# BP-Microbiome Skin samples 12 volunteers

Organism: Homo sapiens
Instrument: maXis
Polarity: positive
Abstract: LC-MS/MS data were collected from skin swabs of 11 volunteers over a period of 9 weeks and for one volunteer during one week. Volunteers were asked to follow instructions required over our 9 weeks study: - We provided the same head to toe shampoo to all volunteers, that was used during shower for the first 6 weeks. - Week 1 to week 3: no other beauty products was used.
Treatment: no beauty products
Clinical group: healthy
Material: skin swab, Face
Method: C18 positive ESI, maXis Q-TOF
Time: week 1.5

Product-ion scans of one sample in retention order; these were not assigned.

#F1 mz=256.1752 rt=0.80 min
{"peakList": [[89.058,39],[99.078,43],[107.061,28],[133.086,70],[152.953,34],[168.037,51],[177.110,39],[190.966,28],[222.122,27],[237.138,31],[237.220,39],[238.975,13],[239.147,100],[240.153,38],[246.998,7]]}

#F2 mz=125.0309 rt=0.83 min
{"peakList": [[85.213,71],[85.226,29],[92.520,100]]}

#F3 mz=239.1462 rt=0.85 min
{"peakList": [[130.039,47],[133.085,100],[159.104,46],[196.104,11],[211.937,51],[223.123,92],[229.947,41]]}

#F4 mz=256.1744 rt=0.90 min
{"peakList": [[89.057,25],[125.102,20],[133.084,100],[133.136,10],[163.070,20],[172.092,14],[211.168,11],[228.013,5],[239.147,53],[239.187,18],[240.955,8],[242.005,6]]}

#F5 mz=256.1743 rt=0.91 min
{"peakList": [[81.070,13],[89.057,15],[119.081,15],[133.087,15],[133.094,19],[134.096,17],[163.078,12],[175.117,15],[177.162,18],[178.958,15],[200.975,15],[213.930,19],[220.216,16],[223.128,15],[238.115,13],[239.151,100],[239.184,17],[240.146,40]]}

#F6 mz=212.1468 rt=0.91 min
{"peakList": [[89.062,19],[90.055,5],[95.083,8],[106.038,15],[130.963,14],[133.083,37],[145.108,2],[164.929,16],[177.040,36],[177.106,22],[179.040,27],[188.982,15],[189.995,17],[195.125,100],[196.122,23]]}

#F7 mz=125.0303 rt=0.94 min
{"peakList": [[93.020,58],[125.030,100]]}

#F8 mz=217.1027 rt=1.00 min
{"peakList": [[139.108,4],[166.987,7],[171.048,7],[182.085,6],[183.095,8],[185.809,8],[186.129,12],[186.153,5],[191.959,9],[201.145,9],[217.102,100]]}

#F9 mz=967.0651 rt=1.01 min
{"peakList": [[118.866,26],[166.031,17],[302.831,17],[322.928,21],[372.757,15],[410.933,20],[471.983,22],[493.917,20],[576.984,17],[606.940,21],[633.310,15],[679.001,15],[728.713,25],[789.966,16],[897.949,15],[922.000,100],[922.098,18],[923.003,15]]}

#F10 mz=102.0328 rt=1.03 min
{"peakList": [[84.960,41],[88.021,100],[97.131,23]]}

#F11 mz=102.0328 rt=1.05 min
{"peakList": [[82.021,49],[88.020,49],[97.028,100]]}

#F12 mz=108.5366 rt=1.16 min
{"peakList": [[90.946,36],[98.513,100]]}

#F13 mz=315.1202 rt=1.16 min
{"peakList": [[110.968,5],[149.058,100],[156.154,40],[221.028,51],[235.939,34],[236.150,38],[239.079,47],[248.935,22],[252.079,40],[262.992,46],[299.165,43],[315.124,61]]}

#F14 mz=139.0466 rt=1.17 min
{"peakList": [[84.957,91],[102.970,82],[118.862,100],[120.976,71],[121.038,97],[121.061,17],[125.990,98]]}

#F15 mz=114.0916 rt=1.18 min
{"peakList": [[96.078,27],[114.091,100]]}

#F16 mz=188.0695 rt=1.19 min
{"peakList": [[123.124,29],[125.977,52],[129.057,49],[143.995,43],[146.058,29],[148.013,38],[149.171,4],[157.962,19],[170.061,30],[188.067,100]]}

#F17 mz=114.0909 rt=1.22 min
{"peakList": [[91.542,47],[114.093,100]]}

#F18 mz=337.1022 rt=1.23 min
{"peakList": [[129.052,94],[133.083,69],[186.998,83],[208.068,72],[242.977,23],[260.858,100],[261.038,60],[280.119,69],[311.271,83],[328.950,69],[335.221,63]]}

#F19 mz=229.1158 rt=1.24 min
{"peakList": [[118.081,38],[149.054,27],[163.967,29],[177.970,35],[182.045,32],[183.107,46],[195.131,32],[211.127,29],[229.118,100]]}

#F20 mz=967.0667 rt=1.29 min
{"peakList": [[320.913,21],[321.922,27],[338.941,22],[420.882,20],[455.939,23],[492.889,33],[523.944,22],[624.829,22],[642.901,22],[677.970,33],[694.190,25],[826.966,23],[827.006,19],[839.867,31],[847.952,23],[887.755,34],[922.007,100],[923.999,20]]}

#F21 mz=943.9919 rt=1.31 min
{"peakList": [[107.937,16],[205.085,14],[338.838,14],[414.871,9],[437.998,14],[646.935,8],[671.098,8],[680.976,12],[696.166,12],[729.120,9],[742.992,8],[831.167,10],[833.266,17],[871.025,16],[878.904,9],[883.259,13],[917.010,12],[943.993,100]]}

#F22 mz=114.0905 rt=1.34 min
{"peakList": [[94.373,34],[114.093,100]]}

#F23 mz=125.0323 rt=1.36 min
{"peakList": [[90.019,50],[92.024,64],[99.023,54],[125.030,100]]}

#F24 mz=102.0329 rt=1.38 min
{"peakList": [[88.022,95],[89.987,13],[97.027,100]]}

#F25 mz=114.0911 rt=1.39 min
{"peakList": [[114.093,100]]}

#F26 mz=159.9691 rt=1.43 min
{"peakList": [[95.083,40],[114.967,89],[127.075,58],[129.093,62],[137.045,100],[143.994,67],[144.080,81]]}

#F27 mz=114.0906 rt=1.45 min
{"peakList": [[88.162,14],[114.091,100]]}

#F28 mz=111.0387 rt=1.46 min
{"peakList": [[74.974,56],[88.020,100],[97.028,65],[99.017,93]]}

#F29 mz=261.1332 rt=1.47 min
{"peakList": [[86.098,50],[109.066,63],[114.057,38],[118.095,44],[129.055,36],[132.101,94],[135.116,41],[151.105,34],[165.125,43],[177.980,17],[215.133,52],[220.954,28],[244.114,100]]}

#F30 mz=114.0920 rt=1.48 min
{"peakList": [[113.063,39],[114.021,34],[114.090,100]]}
